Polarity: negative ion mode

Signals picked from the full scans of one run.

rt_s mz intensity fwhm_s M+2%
620 112.987 9.1e0 26 -
621 190.889 6.1e0 13 -
621 178.838 5.1e0 7 -
622 675.375 6.2e0 7 -
623 136.892 8.1e0 11 -
623 103.923 7.1e0 8 -
625 140.902 1.1e1 9 -
625 145.897 1.0e1 26 -
626 148.901 1.1e1 10 -
627 164.897 2.0e1 8 -
627 158.890 1.8e1 8 -
627 143.900 1.2e1 22 -
628 169.875 8.1e0 16 -
628 320.751 8.1e0 7 -
629 530.165 6.1e0 9 -
631 502.301 1.5e1 11 -
631 485.289 1.3e1 9 -
631 118.928 1.3e1 21 -
631 259.813 8.1e0 11 -
631 144.927 4.8e0 7 -
632 593.280 1.7e1 9 -
633 125.930 6.6e0 7 -
634 146.898 2.3e1 10 -
634 202.892 1.3e1 10 -
634 101.968 1.1e1 7 -
636 148.899 9.7e0 8 -
636 304.793 7.1e0 8 -
637 240.867 7.1e0 6 -
638 117.927 1.9e1 40 -
638 339.193 6.1e0 7 -
639 125.927 5.4e0 8 -
640 190.928 3.3e0 7 -
642 146.938 1.2e1 15 -
642 242.862 5.1e0 9 -
643 137.009 1.5e1 6 -
643 201.893 1.1e1 6 -
643 246.857 1.0e1 17 -
643 189.892 6.1e0 13 -
644 429.800 7.1e0 10 -
646 262.820 9.6e0 7 -
